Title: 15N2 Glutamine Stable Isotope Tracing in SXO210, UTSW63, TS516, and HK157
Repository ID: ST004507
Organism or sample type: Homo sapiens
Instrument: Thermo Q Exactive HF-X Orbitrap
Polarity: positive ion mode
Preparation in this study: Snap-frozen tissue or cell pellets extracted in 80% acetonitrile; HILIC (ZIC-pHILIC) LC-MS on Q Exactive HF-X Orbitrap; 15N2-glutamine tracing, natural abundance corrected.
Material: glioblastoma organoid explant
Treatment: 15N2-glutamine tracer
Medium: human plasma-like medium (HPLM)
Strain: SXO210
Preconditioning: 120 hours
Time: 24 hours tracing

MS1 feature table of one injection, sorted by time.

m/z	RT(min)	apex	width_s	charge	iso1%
170.117	13.23	7.4e4	17	-	-
322.909	13.23	7.2e4	50	-	-
236.149	13.23	4.7e4	28	-	-
373.097	13.24	1.2e5	14	-	-
118.084	13.24	9.1e4	13	-	-
296.102	13.24	6.3e4	13	-	-
116.107	13.24	5.7e4	20	-	-
414.320	13.26	1.0e5	92	-	-
158.922	13.26	5.3e4	12	-	-
212.110	13.26	4.3e4	16	-	-
171.113	13.28	1.2e6	9	-	-
74.096	13.28	1.1e6	13	-	-
172.133	13.28	1.4e5	70	-	-
212.164	13.28	8.8e4	28	-	-
118.065	13.28	8.0e4	18	-	-
391.910	13.28	7.4e4	31	-	-
339.970	13.28	7.1e4	20	-	-
118.110	13.28	6.7e4	53	-	-
107.090	13.28	5.7e4	55	-	-
131.118	13.28	5.6e4	13	-	-
228.232	13.28	5.5e4	15	-	-
98.060	13.28	5.1e4	23	-	-
171.149	13.30	1.2e6	29	-	-
217.082	13.30	5.3e4	38	-	-
101.060	13.30	5.2e4	15	-	-
238.128	13.30	4.5e4	9	-	-
212.152	13.32	1.1e5	7	-	-
304.899	13.32	5.0e4	10	-	-
98.071	13.32	4.9e4	13	-	-
127.086	13.32	4.5e4	20	-	-
175.090	13.34	5.8e4	67	-	-
459.349	13.34	4.4e4	36	-	-
122.080	13.36	5.4e5	6	-	-
404.175	13.36	1.1e5	52	-	-
172.152	13.36	9.4e4	30	-	-
188.092	13.36	5.7e4	73	-	-
115.095	13.36	5.2e4	25	-	-
212.078	13.36	4.4e4	13	-	-
309.094	13.38	5.0e4	29	-	-
262.201	13.40	2.4e5	133	-	-
400.243	13.40	5.7e4	105	-	-
445.134	13.40	4.4e4	13	-	-
252.144	13.44	6.0e4	61	-	-
300.469	13.44	4.5e4	55	-	-
149.023	13.46	1.2e6	35	-	-
340.950	13.48	5.7e4	48	-	-
190.107	13.48	4.7e4	10	-	-
404.949	13.48	4.3e4	6	-	-
179.990	13.48	4.3e4	6	-	-
170.096	13.49	5.3e4	23	-	-
347.334	13.49	5.1e4	24	-	-
263.027	13.49	4.5e4	10	-	-
242.174	13.51	5.4e4	28	-	-
212.120	13.51	4.8e4	45	-	-
115.086	13.51	4.7e4	32	-	-
74.096	13.53	1.2e6	25	-	-
144.982	13.53	1.2e6	52	-	-
96.044	13.53	1.1e5	75	-	-
200.164	13.53	8.7e4	15	-	-
241.091	13.53	5.0e4	20	-	-
225.060	13.53	4.9e4	32	-	-
405.198	13.55	1.5e5	112	-	-
465.145	13.55	9.3e4	9	-	-
240.094	13.55	7.5e4	12	-	-
156.077	13.57	1.4e6	29	-	-
102.091	13.57	2.7e5	178	-	-
122.088	13.57	5.8e4	10	-	-
318.299	13.57	5.7e4	21	-	-
178.986	13.57	5.2e4	18	-	-
131.118	13.57	4.4e4	18	-	-
212.152	13.59	1.2e5	16	-	-
142.097	13.59	5.1e4	29	-	-
158.081	13.59	4.9e4	18	-	-
165.113	13.59	4.8e4	35	-	-
317.933	13.61	6.3e4	16	-	-
403.182	13.63	1.3e5	10	-	-
432.085	13.63	5.3e4	30	-	-
212.109	13.63	5.3e4	29	-	-
157.133	13.63	4.5e4	17	-	-
100.039	13.65	5.3e4	23	-	-
217.081	13.65	4.4e4	17	-	-
197.017	13.67	8.7e4	21	-	-
252.048	13.69	5.5e4	14	-	-
134.081	13.69	4.6e4	7	-	-
346.981	13.71	1.1e5	66	-	-
198.185	13.71	4.4e4	8	-	-
206.992	13.73	5.6e4	17	-	-
226.143	13.73	5.2e4	73	-	-
171.113	13.75	1.4e6	32	-	-
209.041	13.75	3.6e5	185	-	-
152.047	13.75	2.3e5	70	-	-
244.190	13.75	2.1e5	9	-	-
225.198	13.75	1.7e5	10	-	-
212.038	13.75	1.7e5	35	-	-
458.346	13.75	1.4e5	6	-	-
239.105	13.75	1.3e5	43	-	-
213.159	13.75	9.1e4	29	-	-
129.066	13.75	8.8e4	9	-	-
202.180	13.75	8.3e4	8	-	-
213.123	13.75	7.8e4	10	-	-
168.069	13.75	7.8e4	17	-	-
113.107	13.75	7.2e4	22	-	-
74.071	13.75	7.2e4	28	-	-
195.122	13.75	7.2e4	18	-	-
121.065	13.75	6.8e4	9	-	-
241.154	13.75	6.8e4	10	-	-
74.061	13.75	6.3e4	32	-	-
212.084	13.75	6.1e4	30	-	-
213.094	13.75	5.9e4	20	-	-
344.227	13.75	5.7e4	28	-	-
94.065	13.75	5.7e4	16	-	-
148.060	13.75	4.9e4	54	-	-
259.128	13.75	4.8e4	18	-	-
212.101	13.76	3.4e5	59	-	-
200.058	13.76	1.1e5	99	-	-
221.017	13.76	1.1e5	7	-	-
158.154	13.76	8.6e4	15	-	-
496.867	13.76	5.5e4	36	-	-
257.932	13.78	5.8e5	12	-	-
117.102	13.78	7.4e4	46	-	-
189.073	13.78	6.7e4	59	-	-
246.997	13.78	6.5e4	22	-	-
274.959	13.78	5.3e4	17	-	-
98.071	13.78	5.1e4	45	-	-
176.091	13.78	4.7e4	14	-	-
208.990	13.78	4.6e4	9	-	-
101.071	13.80	1.0e5	45	-	-
165.051	13.82	1.6e5	58	-	-
262.888	13.82	8.9e4	10	-	-
189.016	13.82	6.9e4	14	-	-
110.060	13.82	6.0e4	14	-	-
116.107	13.82	5.1e4	39	-	-
171.149	13.84	1.3e6	42	-	-
124.087	13.84	1.5e5	5	-	-
431.084	13.84	1.5e5	65	-	-
296.102	13.84	7.0e4	23	-	-
72.044	13.84	6.9e4	84	-	-
223.081	13.84	4.9e4	7	-	-
212.100	13.86	4.3e5	29	-	-
194.084	13.86	1.1e5	66	-	-
145.108	13.86	6.0e4	28	-	-
227.183	13.86	5.8e4	20	-	-
178.986	13.86	5.5e4	24	-	-
137.046	13.86	5.5e4	43	-	-
186.148	13.86	4.9e4	13	-	-
75.100	13.88	5.6e4	53	-	-
421.172	13.90	9.7e4	100	-	-
118.084	13.90	6.7e4	12	-	-
250.038	13.90	6.4e4	25	-	-
213.094	13.90	6.2e4	24	-	-
438.840	13.90	5.6e4	38	-	-
229.199	13.90	5.4e4	44	-	-
143.081	13.90	5.2e4	10	-	-
309.094	13.90	4.8e4	15	-	-
167.081	13.90	4.8e4	17	-	-
212.070	13.90	4.8e4	14	-	-
236.149	13.90	4.7e4	31	-	-
465.146	13.92	6.9e4	12	-	-
297.159	13.92	5.4e4	10	-	-
204.990	13.92	4.8e4	14	-	-
76.039	13.96	2.5e5	47	-	-
225.198	13.96	1.3e5	8	-	-
335.944	13.96	8.9e4	38	-	-
372.070	13.96	6.2e4	10	-	-
297.959	13.96	5.5e4	24	-	-
142.097	13.96	5.1e4	29	-	-
572.826	13.96	4.7e4	6	-	-
402.178	13.98	5.3e5	240	-	-
122.074	13.98	8.0e4	12	-	-
212.077	13.98	5.8e4	34	-	-
391.283	13.98	5.3e4	36	-	-
105.074	14.00	6.6e4	90	-	-
242.174	14.00	5.8e4	39	-	-
215.094	14.00	5.7e4	16	-	-
171.112	14.01	1.3e6	16	-	-
132.076	14.01	8.1e5	5	-	-
104.107	14.01	1.8e5	5	-	-
546.398	14.01	1.7e5	12	-	-
231.023	14.01	1.6e5	13	-	-
590.424	14.01	1.1e5	5	-	-
193.133	14.01	9.5e4	18	-	-
118.065	14.01	6.6e4	10	-	-
122.089	14.01	6.5e4	50	-	-
212.112	14.01	6.2e4	17	-	-
235.080	14.01	6.1e4	13	-	-
184.073	14.01	5.9e4	42	-	-
252.048	14.01	5.1e4	21	-	-
175.090	14.03	5.1e4	51	-	-
556.853	14.03	4.9e4	15	-	-
95.062	14.03	4.6e4	6	-	-
452.879	14.05	1.6e5	45	-	-
228.089	14.05	6.6e4	66	-	-
466.140	14.05	5.5e4	21	-	-
144.982	14.07	1.0e6	18	-	-
156.077	14.07	9.5e5	28	-	-
122.056	14.07	1.2e5	9	-	-
280.983	14.07	9.2e4	43	-	-
274.993	14.07	6.7e4	64	-	-
190.107	14.07	5.1e4	6	-	-
388.253	14.07	5.1e4	17	-	-
